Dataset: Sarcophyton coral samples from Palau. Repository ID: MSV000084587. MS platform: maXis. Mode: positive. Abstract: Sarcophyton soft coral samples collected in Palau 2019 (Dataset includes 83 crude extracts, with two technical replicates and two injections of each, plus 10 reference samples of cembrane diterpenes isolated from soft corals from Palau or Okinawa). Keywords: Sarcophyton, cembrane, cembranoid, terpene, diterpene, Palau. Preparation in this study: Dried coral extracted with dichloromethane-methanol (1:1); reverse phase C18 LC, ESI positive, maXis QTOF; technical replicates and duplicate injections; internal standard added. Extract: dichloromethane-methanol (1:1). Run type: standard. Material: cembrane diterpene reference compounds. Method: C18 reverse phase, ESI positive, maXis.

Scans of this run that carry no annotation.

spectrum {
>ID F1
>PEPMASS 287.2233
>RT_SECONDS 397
m/z | intensidade [%]
---: | ---:
163.0879 | 100
175.0892 | 77
217.1398 | 55
157.0769 | 50
161.0717 | 45
133.0742 | 37
142.0515 | 35
147.0926 | 26
119.0579 | 25
105.0404 | 24
174.0817 | 22
121.0379 | 21
145.0751 | 21
147.0544 | 20
160.0642 | 18
121.0727 | 18
131.0592 | 16
159.0933 | 15
}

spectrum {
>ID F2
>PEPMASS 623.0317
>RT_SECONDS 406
m/z | intensidade [%]
---: | ---:
623.0319 | 100
540.0041 | 81
477.9844 | 29
558.0159 | 25
393.9624 | 19
475.9897 | 17
455.9827 | 16
413.9699 | 11
415.9664 | 11
541.0073 | 10
331.9430 | 8
351.9502 | 6
289.9299 | 6
457.9787 | 5
395.9589 | 4
}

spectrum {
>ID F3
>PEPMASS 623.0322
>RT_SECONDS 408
m/z | intensidade [%]
---: | ---:
623.0325 | 100
540.0047 | 87
477.9841 | 32
558.0148 | 26
475.9902 | 18
393.9632 | 16
455.9827 | 16
413.9702 | 12
415.9654 | 11
331.9437 | 10
541.0067 | 8
351.9505 | 6
457.9803 | 5
289.9309 | 5
353.9461 | 5
269.9207 | 4
290.9129 | 4
395.9611 | 4
}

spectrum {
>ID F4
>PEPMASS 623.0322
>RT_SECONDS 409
m/z | intensidade [%]
---: | ---:
623.0319 | 100
540.0041 | 92
477.9854 | 32
558.0157 | 29
393.9632 | 19
475.9892 | 19
455.9817 | 17
413.9713 | 12
541.0064 | 11
415.9670 | 11
331.9433 | 10
289.9298 | 7
351.9503 | 6
457.9776 | 5
395.9583 | 5
559.0171 | 4
290.9149 | 4
329.9456 | 4
}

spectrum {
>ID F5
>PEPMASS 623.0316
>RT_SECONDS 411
m/z | intensidade [%]
---: | ---:
623.0316 | 100
540.0036 | 81
477.9857 | 30
558.0162 | 24
475.9894 | 19
393.9633 | 16
455.9824 | 14
413.9711 | 12
415.9656 | 10
541.0056 | 10
331.9438 | 8
351.9509 | 7
457.9775 | 6
289.9295 | 5
353.9456 | 4
290.9135 | 4
287.9344 | 4
}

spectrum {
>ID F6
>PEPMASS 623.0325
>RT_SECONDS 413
m/z | intensidade [%]
---: | ---:
623.0325 | 100
540.0037 | 90
477.9849 | 34
558.0151 | 28
393.9627 | 19
475.9893 | 18
455.9822 | 17
413.9697 | 12
415.9674 | 12
331.9441 | 10
541.0064 | 9
351.9504 | 6
289.9296 | 6
457.9794 | 6
269.9229 | 5
478.9819 | 4
329.9465 | 4
291.9252 | 4
}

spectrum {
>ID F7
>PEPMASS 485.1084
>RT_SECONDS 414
m/z | intensidade [%]
---: | ---:
485.1088 | 100
327.2219 | 3
483.3062 | 3
147.0914 | 3
313.1888 | 2
163.0947 | 2
206.9096 | 2
161.1102 | 2
288.8763 | 2
}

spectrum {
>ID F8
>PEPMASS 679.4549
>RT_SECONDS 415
m/z | intensidade [%]
---: | ---:
331.2140 | 100
375.2059 | 64
677.4413 | 43
679.4540 | 38
332.2177 | 19
373.1923 | 14
377.1888 | 12
357.1931 | 9
376.2076 | 8
359.2104 | 6
355.1822 | 5
329.1938 | 5
341.1960 | 5
361.1857 | 4
408.8616 | 4
676.4306 | 4
347.1740 | 4
343.2120 | 4
}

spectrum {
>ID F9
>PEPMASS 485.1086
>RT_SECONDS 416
m/z | intensidade [%]
---: | ---:
485.1082 | 100
401.2230 | 4
233.0305 | 3
}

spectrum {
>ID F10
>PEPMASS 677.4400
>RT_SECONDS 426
m/z | intensidade [%]
---: | ---:
375.2062 | 100
677.4376 | 83
373.1892 | 59
675.4297 | 32
359.2120 | 23
357.1960 | 20
374.1889 | 16
355.1779 | 15
327.2172 | 14
371.1765 | 14
358.1973 | 13
376.2122 | 13
343.2134 | 11
360.2131 | 10
674.4039 | 10
341.1991 | 10
661.4457 | 10
659.4234 | 9
}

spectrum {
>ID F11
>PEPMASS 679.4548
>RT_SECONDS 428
m/z | intensidade [%]
---: | ---:
375.2063 | 100
677.4431 | 88
373.1914 | 84
679.4550 | 79
376.2069 | 27
375.1653 | 20
327.2225 | 20
357.1944 | 19
359.2080 | 19
374.1923 | 19
343.2122 | 19
329.1983 | 19
676.4273 | 15
314.2047 | 14
313.2040 | 12
619.3905 | 11
245.1335 | 10
161.0732 | 10
}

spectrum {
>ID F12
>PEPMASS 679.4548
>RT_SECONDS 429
m/z | intensidade [%]
---: | ---:
375.2055 | 100
679.4517 | 64
373.1882 | 54
677.4429 | 52
359.2099 | 19
376.2099 | 17
357.1967 | 17
343.2092 | 15
341.1982 | 11
374.1888 | 11
200.9337 | 11
360.2098 | 10
633.4368 | 9
377.2149 | 9
203.0883 | 8
359.1734 | 8
329.1974 | 7
355.1818 | 7
}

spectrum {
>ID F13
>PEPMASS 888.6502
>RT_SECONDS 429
m/z | intensidade [%]
---: | ---:
888.6553 | 100
482.3571 | 47
104.0751 | 46
510.3877 | 26
184.0506 | 24
520.5063 | 15
483.3641 | 9
105.0773 | 8
521.5083 | 8
587.5498 | 7
870.6343 | 7
544.3057 | 7
760.9944 | 6
492.3804 | 5
511.4038 | 5
545.3167 | 5
503.5098 | 5
185.0578 | 5
}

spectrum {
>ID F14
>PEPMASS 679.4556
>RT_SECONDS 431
m/z | intensidade [%]
---: | ---:
677.4395 | 100
375.2053 | 93
679.4542 | 47
373.1924 | 43
357.1961 | 22
377.1873 | 18
376.2045 | 15
676.4252 | 15
359.2103 | 14
341.1999 | 13
374.1966 | 11
331.1790 | 11
289.1645 | 10
90.9460 | 9
340.8666 | 9
661.4412 | 9
315.1843 | 8
343.2159 | 8
}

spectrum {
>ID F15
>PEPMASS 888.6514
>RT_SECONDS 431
m/z | intensidade [%]
---: | ---:
888.6532 | 100
104.0768 | 38
482.3580 | 31
510.3898 | 28
184.0530 | 18
483.3626 | 12
871.6410 | 9
870.6373 | 8
572.3532 | 7
520.5089 | 7
511.3979 | 7
518.4958 | 5
522.5308 | 5
886.6015 | 4
105.0774 | 4
544.3213 | 4
226.9338 | 4
519.4951 | 4
}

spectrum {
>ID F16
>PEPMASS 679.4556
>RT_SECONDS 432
m/z | intensidade [%]
---: | ---:
677.4414 | 100
375.2041 | 87
373.1904 | 69
679.4550 | 69
676.4231 | 27
376.2086 | 26
357.1897 | 25
359.2127 | 20
343.2144 | 16
355.1836 | 14
374.1935 | 13
200.9313 | 12
177.0660 | 11
329.1940 | 11
341.1983 | 11
317.1578 | 10
327.1865 | 9
163.0492 | 9
}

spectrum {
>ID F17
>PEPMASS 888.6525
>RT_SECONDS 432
m/z | intensidade [%]
---: | ---:
888.6483 | 100
104.0760 | 52
482.3575 | 38
184.0512 | 33
510.3854 | 31
870.6440 | 16
520.5068 | 12
871.6384 | 7
544.3063 | 6
511.3929 | 6
105.0807 | 6
158.9386 | 6
512.3919 | 5
521.5253 | 5
483.3580 | 5
368.0429 | 5
583.2809 | 5
371.2429 | 5
}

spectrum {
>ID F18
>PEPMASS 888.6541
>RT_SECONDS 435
m/z | intensidade [%]
---: | ---:
888.6484 | 100
510.3879 | 39
482.3543 | 34
104.0760 | 33
511.3917 | 11
483.3683 | 8
184.0541 | 8
520.5048 | 8
870.6478 | 7
871.6451 | 6
518.4945 | 5
587.5538 | 5
398.2382 | 4
502.5001 | 4
492.3813 | 4
226.9329 | 4
133.0783 | 4
564.5498 | 4
}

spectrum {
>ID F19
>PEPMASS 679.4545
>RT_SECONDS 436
m/z | intensidade [%]
---: | ---:
373.1900 | 100
375.2054 | 90
677.4408 | 57
679.4515 | 47
376.2113 | 20
357.1964 | 20
343.2131 | 18
374.1920 | 16
377.2182 | 13
341.1991 | 12
200.9309 | 12
355.1782 | 10
327.2200 | 9
377.1804 | 9
375.1663 | 9
315.1837 | 8
593.3852 | 7
372.1793 | 7
}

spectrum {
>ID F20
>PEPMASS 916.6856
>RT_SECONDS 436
m/z | intensidade [%]
---: | ---:
916.6827 | 100
510.3873 | 60
104.0768 | 31
184.0527 | 22
511.3947 | 18
548.5412 | 12
898.6765 | 11
572.3530 | 7
226.9375 | 6
663.4632 | 6
530.5381 | 5
590.3392 | 5
350.0283 | 5
564.9264 | 5
191.0950 | 5
509.2487 | 5
344.2248 | 5
}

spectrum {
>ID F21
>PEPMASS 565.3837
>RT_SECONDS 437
m/z | intensidade [%]
---: | ---:
261.1312 | 100
217.1386 | 22
262.1354 | 17
310.2958 | 11
282.2697 | 11
327.2173 | 6
299.2971 | 4
283.2702 | 4
309.3140 | 3
311.3080 | 3
327.3253 | 2
565.3771 | 2
}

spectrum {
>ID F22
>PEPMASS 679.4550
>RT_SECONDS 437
m/z | intensidade [%]
---: | ---:
375.2062 | 100
373.1872 | 49
376.2092 | 32
677.4413 | 31
679.4550 | 25
374.1949 | 16
343.2157 | 10
357.1979 | 9
676.4243 | 8
359.2115 | 7
341.2021 | 7
355.1788 | 6
631.4329 | 4
377.2008 | 4
299.1528 | 4
200.9343 | 4
331.2190 | 4
359.1752 | 4
}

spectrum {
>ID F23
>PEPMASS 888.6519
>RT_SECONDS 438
m/z | intensidade [%]
---: | ---:
888.6560 | 100
482.3594 | 34
104.0767 | 33
510.3886 | 28
520.5057 | 19
184.0511 | 19
511.3910 | 12
870.6339 | 9
572.3384 | 7
222.0702 | 6
350.0336 | 5
544.3274 | 5
518.5038 | 5
512.3920 | 5
422.9100 | 4
483.3546 | 4
204.0455 | 4
480.8427 | 4
}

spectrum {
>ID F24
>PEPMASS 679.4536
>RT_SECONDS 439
m/z | intensidade [%]
---: | ---:
375.2058 | 100
373.1900 | 93
677.4390 | 61
679.4552 | 59
359.2103 | 21
357.1978 | 21
374.1974 | 19
343.2137 | 17
376.2131 | 15
341.1943 | 14
343.1816 | 11
676.4278 | 9
373.1535 | 8
233.1386 | 7
659.4389 | 7
219.0849 | 7
205.0650 | 7
355.1838 | 7
}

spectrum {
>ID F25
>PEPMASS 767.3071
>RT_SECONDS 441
m/z | intensidade [%]
---: | ---:
767.3055 | 100
619.2854 | 5
620.2900 | 3
424.8322 | 1
387.2120 | 1
601.2776 | 1
348.1473 | 1
421.1789 | 1
247.1119 | 1
343.1710 | 1
342.1963 | 1
366.8741 | 1
323.1370 | 1
}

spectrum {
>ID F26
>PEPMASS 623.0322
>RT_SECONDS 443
m/z | intensidade [%]
---: | ---:
623.0324 | 100
540.0042 | 75
477.9853 | 30
558.0137 | 24
393.9634 | 16
475.9897 | 16
455.9818 | 14
413.9704 | 12
415.9670 | 11
541.0063 | 9
331.9439 | 8
351.9506 | 6
289.9301 | 6
457.9792 | 5
478.9840 | 4
353.9469 | 3
125.9638 | 3
}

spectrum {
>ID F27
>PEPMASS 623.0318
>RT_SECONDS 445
m/z | intensidade [%]
---: | ---:
623.0318 | 100
540.0034 | 78
477.9849 | 27
558.0146 | 25
475.9891 | 18
393.9631 | 18
455.9838 | 14
413.9697 | 11
415.9662 | 10
331.9421 | 9
541.0061 | 8
351.9501 | 8
457.9800 | 5
289.9311 | 4
}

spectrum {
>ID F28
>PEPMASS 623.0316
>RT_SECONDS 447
m/z | intensidade [%]
---: | ---:
623.0319 | 100
540.0042 | 89
477.9849 | 31
558.0148 | 29
393.9633 | 22
475.9901 | 19
455.9826 | 15
413.9707 | 13
415.9660 | 13
331.9442 | 11
541.0066 | 10
351.9514 | 8
289.9304 | 6
457.9802 | 5
269.9213 | 5
478.9835 | 5
353.9453 | 5
333.9395 | 4
}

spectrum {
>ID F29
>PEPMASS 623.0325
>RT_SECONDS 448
m/z | intensidade [%]
---: | ---:
623.0314 | 100
540.0035 | 78
477.9845 | 29
558.0150 | 26
393.9630 | 19
455.9825 | 16
475.9897 | 15
413.9700 | 11
415.9671 | 11
541.0057 | 9
331.9438 | 8
351.9505 | 6
289.9309 | 5
457.9769 | 4
353.9464 | 4
373.9551 | 4
395.9599 | 4
290.9146 | 4
}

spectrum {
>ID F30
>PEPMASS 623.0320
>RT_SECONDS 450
m/z | intensidade [%]
---: | ---:
623.0319 | 100
540.0038 | 83
477.9848 | 32
558.0139 | 28
393.9636 | 17
475.9908 | 17
455.9830 | 16
413.9707 | 14
415.9660 | 12
331.9430 | 12
541.0048 | 10
351.9498 | 6
457.9771 | 6
269.9211 | 5
353.9462 | 5
289.9302 | 5
290.9167 | 4
395.9587 | 4
}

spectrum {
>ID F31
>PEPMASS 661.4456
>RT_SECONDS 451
m/z | intensidade [%]
---: | ---:
661.4460 | 100
357.1929 | 53
358.2021 | 20
341.1986 | 17
359.2119 | 17
659.4231 | 17
343.2166 | 9
359.1785 | 8
339.1873 | 7
342.2007 | 7
361.1933 | 7
645.4343 | 7
383.2493 | 6
344.2148 | 6
355.1747 | 6
343.1752 | 6
465.3294 | 6
301.1657 | 5
}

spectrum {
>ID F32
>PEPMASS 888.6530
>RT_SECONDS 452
m/z | intensidade [%]
---: | ---:
888.6508 | 100
104.0762 | 43
482.3557 | 35
184.0515 | 24
510.3882 | 22
870.6426 | 10
483.3571 | 8
368.0389 | 8
886.6343 | 7
520.5074 | 6
511.3916 | 5
544.3075 | 4
587.5463 | 4
133.0741 | 4
265.2407 | 3
350.0317 | 3
572.3597 | 3
325.1987 | 3
}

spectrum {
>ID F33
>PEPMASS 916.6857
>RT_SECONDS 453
m/z | intensidade [%]
---: | ---:
916.6784 | 100
104.0760 | 59
510.3904 | 58
511.3962 | 15
184.0526 | 11
226.9355 | 10
914.6690 | 9
368.0479 | 9
898.6774 | 8
549.5421 | 8
158.9431 | 7
572.3514 | 7
548.5380 | 7
899.6717 | 6
327.2141 | 6
567.3188 | 5
895.6175 | 5
86.0639 | 4
}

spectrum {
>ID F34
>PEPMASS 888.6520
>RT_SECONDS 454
m/z | intensidade [%]
---: | ---:
888.6525 | 100
104.0754 | 47
510.3932 | 30
482.3555 | 26
184.0494 | 23
520.5047 | 9
511.3946 | 9
483.3557 | 9
870.6448 | 8
105.0796 | 6
522.5305 | 5
492.3746 | 4
502.4962 | 4
236.9028 | 4
886.6199 | 4
572.3404 | 3
484.3550 | 3
588.5615 | 3
}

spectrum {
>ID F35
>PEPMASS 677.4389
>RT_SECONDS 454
m/z | intensidade [%]
---: | ---:
677.4368 | 100
373.1911 | 51
675.4219 | 44
375.2071 | 38
371.1754 | 26
357.1906 | 21
327.2151 | 19
376.2126 | 17
359.2077 | 17
343.2142 | 17
341.1989 | 16
329.1967 | 15
339.1823 | 15
374.1928 | 13
661.4331 | 13
325.1990 | 12
358.1949 | 11
313.1606 | 10
}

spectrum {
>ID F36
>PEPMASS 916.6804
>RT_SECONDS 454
m/z | intensidade [%]
---: | ---:
916.6857 | 100
510.3854 | 58
104.0760 | 43
548.5363 | 21
184.0530 | 18
511.3881 | 13
898.6769 | 13
105.0807 | 10
226.9350 | 10
893.0466 | 8
549.5564 | 6
86.0654 | 5
572.3510 | 5
587.5485 | 4
512.3998 | 4
899.6837 | 4
176.0226 | 4
359.2038 | 4
}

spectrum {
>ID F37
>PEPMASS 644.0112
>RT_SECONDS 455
m/z | intensidade [%]
---: | ---:
264.2525 | 100
520.5042 | 100
327.2173 | 84
502.4903 | 74
521.5077 | 71
644.0172 | 59
343.1361 | 59
343.2101 | 54
503.4943 | 47
262.2342 | 46
390.9268 | 38
280.2542 | 37
221.1152 | 36
285.1724 | 36
501.4986 | 36
325.2104 | 35
175.1339 | 32
500.4773 | 31
}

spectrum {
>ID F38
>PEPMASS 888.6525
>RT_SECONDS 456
m/z | intensidade [%]
---: | ---:
888.6489 | 100
104.0763 | 49
482.3574 | 33
510.3895 | 31
520.5084 | 14
184.0522 | 13
544.3157 | 12
483.3548 | 11
572.3409 | 9
870.6325 | 9
511.3888 | 9
871.6401 | 6
521.5015 | 5
327.2196 | 5
124.9735 | 5
587.5560 | 4
360.1861 | 4
886.6335 | 3
}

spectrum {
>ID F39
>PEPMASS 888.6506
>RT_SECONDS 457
m/z | intensidade [%]
---: | ---:
888.6516 | 100
104.0773 | 38
184.0508 | 24
482.3520 | 23
510.3864 | 15
511.3900 | 11
520.5048 | 10
870.6413 | 9
483.3598 | 7
280.2510 | 7
544.3070 | 7
587.5465 | 6
368.0446 | 6
502.4968 | 5
562.3304 | 4
339.1813 | 4
124.9718 | 4
177.1052 | 4
}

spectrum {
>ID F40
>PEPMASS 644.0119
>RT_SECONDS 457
m/z | intensidade [%]
---: | ---:
502.4929 | 100
264.2542 | 92
327.2175 | 85
280.2464 | 84
520.5059 | 72
521.5035 | 70
644.0132 | 48
503.4972 | 43
518.4931 | 43
341.2026 | 37
500.4724 | 35
641.4097 | 35
325.2033 | 32
443.2347 | 30
164.8951 | 29
342.1871 | 28
304.8956 | 27
175.0872 | 26
}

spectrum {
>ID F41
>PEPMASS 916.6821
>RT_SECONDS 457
m/z | intensidade [%]
---: | ---:
916.6793 | 100
510.3875 | 47
104.0770 | 35
184.0516 | 29
511.3954 | 18
492.3779 | 10
572.3451 | 7
899.6820 | 7
549.5406 | 6
548.5506 | 5
590.3493 | 5
368.0442 | 5
898.6793 | 4
401.1519 | 4
530.5352 | 4
308.2796 | 4
158.9391 | 4
123.0471 | 4
}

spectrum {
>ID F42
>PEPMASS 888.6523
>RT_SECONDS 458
m/z | intensidade [%]
---: | ---:
888.6504 | 100
104.0765 | 64
184.0528 | 31
510.3889 | 27
482.3600 | 17
870.6416 | 12
520.5020 | 10
511.3956 | 10
483.3553 | 8
587.5424 | 8
544.3127 | 6
502.4919 | 5
200.9299 | 5
518.4914 | 4
222.0757 | 4
105.0787 | 4
163.0908 | 4
226.9375 | 3
}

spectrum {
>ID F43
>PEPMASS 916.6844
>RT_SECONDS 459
m/z | intensidade [%]
---: | ---:
916.6841 | 100
510.3892 | 70
104.0769 | 52
184.0509 | 21
511.3969 | 21
572.3491 | 19
548.5338 | 15
124.9734 | 13
898.6781 | 13
549.5327 | 11
357.1935 | 10
492.3748 | 10
200.9320 | 9
368.0392 | 8
86.0614 | 7
222.0688 | 7
588.5482 | 7
288.9039 | 7
}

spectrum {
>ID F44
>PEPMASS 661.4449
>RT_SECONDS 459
m/z | intensidade [%]
---: | ---:
661.4420 | 100
339.1832 | 69
659.4323 | 45
357.1951 | 41
359.2076 | 20
359.1786 | 16
341.1971 | 14
327.2189 | 14
340.1851 | 13
343.1852 | 11
299.1481 | 7
358.1940 | 6
328.2155 | 5
355.2097 | 5
271.1202 | 5
261.1316 | 5
645.4485 | 5
372.9674 | 4
}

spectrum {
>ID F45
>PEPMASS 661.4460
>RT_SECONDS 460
m/z | intensidade [%]
---: | ---:
661.4456 | 100
339.1810 | 98
357.1926 | 76
659.4232 | 47
359.2072 | 24
359.1745 | 21
327.2170 | 20
341.1982 | 20
358.1953 | 15
340.1889 | 14
355.1865 | 12
343.2089 | 11
245.1360 | 9
297.2081 | 8
360.1731 | 7
315.1806 | 7
357.1521 | 7
373.1864 | 6
}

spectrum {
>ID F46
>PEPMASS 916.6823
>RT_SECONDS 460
m/z | intensidade [%]
---: | ---:
916.6863 | 100
510.3885 | 59
104.0767 | 40
511.3937 | 16
184.0520 | 15
548.5410 | 11
898.6804 | 9
572.3424 | 8
549.5539 | 6
913.5769 | 6
371.1709 | 6
492.3719 | 6
185.0519 | 4
341.1968 | 4
899.6810 | 4
140.0412 | 4
223.0381 | 4
297.8007 | 3
}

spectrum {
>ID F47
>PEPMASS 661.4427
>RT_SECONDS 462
m/z | intensidade [%]
---: | ---:
661.4417 | 100
357.1934 | 86
659.4257 | 72
339.1841 | 44
358.1979 | 25
343.2122 | 23
359.2075 | 21
355.1766 | 18
327.2187 | 17
359.1725 | 15
341.2013 | 15
643.4299 | 12
356.1803 | 10
313.2027 | 8
92.9965 | 8
645.4435 | 8
340.1861 | 7
275.1454 | 7
}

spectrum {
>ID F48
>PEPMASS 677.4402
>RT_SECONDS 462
m/z | intensidade [%]
---: | ---:
373.2270 | 100
677.4374 | 67
355.2161 | 54
375.2039 | 33
675.4288 | 32
373.1931 | 28
357.1923 | 28
359.2080 | 21
343.2165 | 18
341.1986 | 18
374.2303 | 17
371.1805 | 17
299.1482 | 15
374.1929 | 13
356.2125 | 12
353.1623 | 11
287.1469 | 9
344.2133 | 9
}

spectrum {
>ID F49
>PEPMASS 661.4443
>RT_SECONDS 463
m/z | intensidade [%]
---: | ---:
661.4415 | 100
357.1941 | 87
339.1830 | 46
359.2102 | 39
659.4272 | 36
358.1959 | 26
341.1991 | 17
359.1721 | 16
343.2173 | 15
342.1987 | 11
340.1846 | 10
361.1881 | 9
344.2168 | 8
315.1868 | 8
360.2130 | 7
245.1320 | 7
493.3331 | 7
283.1507 | 7
}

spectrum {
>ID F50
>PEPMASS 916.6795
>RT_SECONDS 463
m/z | intensidade [%]
---: | ---:
916.6841 | 100
510.3875 | 42
104.0768 | 38
184.0532 | 16
511.3939 | 15
548.5352 | 8
549.5367 | 6
899.6782 | 6
572.3474 | 6
898.6763 | 5
368.0460 | 5
512.4039 | 4
166.0373 | 4
158.9396 | 4
530.5274 | 4
283.2019 | 4
492.3737 | 3
226.9322 | 3
}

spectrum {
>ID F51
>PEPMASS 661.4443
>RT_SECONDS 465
m/z | intensidade [%]
---: | ---:
661.4438 | 100
357.1938 | 82
659.4272 | 46
359.2102 | 35
343.2128 | 22
341.1983 | 22
361.1892 | 12
245.1326 | 12
327.2159 | 12
658.4142 | 11
359.1736 | 11
358.1929 | 10
339.1793 | 10
343.1765 | 9
315.1775 | 7
342.2040 | 7
217.1015 | 7
185.1092 | 6
}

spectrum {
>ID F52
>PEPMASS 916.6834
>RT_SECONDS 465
m/z | intensidade [%]
---: | ---:
916.6813 | 100
510.3900 | 53
104.0763 | 30
184.0538 | 23
511.3893 | 16
572.3477 | 10
549.5323 | 9
226.9306 | 6
233.1366 | 5
898.6737 | 5
914.6468 | 5
611.3459 | 5
327.2155 | 5
492.3738 | 5
177.1086 | 4
899.6613 | 4
510.3358 | 4
854.5723 | 4
}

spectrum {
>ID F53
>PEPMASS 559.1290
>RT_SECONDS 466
m/z | intensidade [%]
---: | ---:
559.1299 | 100
147.0947 | 1
357.0624 | 1
177.0653 | 1
262.2418 | 1
}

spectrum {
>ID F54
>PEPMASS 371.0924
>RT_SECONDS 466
m/z | intensidade [%]
---: | ---:
284.9957 | 100
266.9842 | 56
299.0486 | 29
281.0378 | 18
286.9932 | 14
268.9647 | 12
283.0190 | 10
303.0072 | 10
73.0127 | 10
300.0556 | 10
267.9928 | 9
225.0224 | 9
286.0019 | 8
278.9598 | 8
91.0226 | 7
147.0942 | 6
355.0538 | 6
149.0182 | 6
}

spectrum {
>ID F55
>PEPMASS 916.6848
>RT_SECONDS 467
m/z | intensidade [%]
---: | ---:
916.6820 | 100
510.3911 | 54
104.0757 | 22
184.0510 | 19
511.3919 | 19
548.5460 | 8
587.5509 | 7
549.5333 | 6
898.6493 | 5
899.6749 | 5
914.6622 | 5
368.0404 | 4
572.3499 | 4
898.5780 | 4
121.0729 | 4
433.3183 | 4
550.5480 | 4
573.3556 | 4
}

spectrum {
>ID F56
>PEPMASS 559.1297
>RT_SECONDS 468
m/z | intensidade [%]
---: | ---:
559.1303 | 100
299.0492 | 1
161.1090 | 1
223.0453 | 1
185.0775 | 1
184.8684 | 1
343.2131 | 1
227.0355 | 1
303.0759 | 1
}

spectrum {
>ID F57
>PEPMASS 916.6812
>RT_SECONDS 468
m/z | intensidade [%]
---: | ---:
916.6806 | 100
510.3906 | 49
104.0765 | 30
184.0510 | 18
511.3917 | 16
548.5382 | 14
572.3544 | 9
899.6752 | 7
549.5425 | 7
493.3849 | 6
546.5255 | 6
898.6843 | 6
550.5410 | 4
86.0635 | 4
218.1119 | 4
492.3819 | 4
433.3037 | 4
}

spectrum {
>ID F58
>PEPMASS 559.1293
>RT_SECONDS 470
m/z | intensidade [%]
---: | ---:
559.1306 | 100
361.2179 | 3
184.8680 | 3
82.9134 | 3
161.0703 | 3
288.8384 | 3
211.1329 | 2
}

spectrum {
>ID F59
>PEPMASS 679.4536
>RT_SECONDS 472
m/z | intensidade [%]
---: | ---:
375.2048 | 100
679.4511 | 66
677.4368 | 56
373.1871 | 41
343.2102 | 28
376.2074 | 23
341.1976 | 19
357.2037 | 14
359.2153 | 13
245.1386 | 13
287.1519 | 12
676.4419 | 12
313.2012 | 11
177.0639 | 10
358.2067 | 9
361.2229 | 9
374.1907 | 9
377.2184 | 9
}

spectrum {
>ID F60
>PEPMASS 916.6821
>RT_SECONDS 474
m/z | intensidade [%]
---: | ---:
916.6840 | 100
510.3889 | 67
104.0768 | 46
184.0518 | 42
511.3913 | 16
898.6726 | 15
548.5405 | 13
226.9351 | 9
433.3049 | 8
492.3739 | 5
123.0908 | 5
437.3543 | 5
105.0794 | 5
216.8980 | 5
512.3925 | 5
550.5695 | 4
368.0412 | 4
573.3453 | 4
}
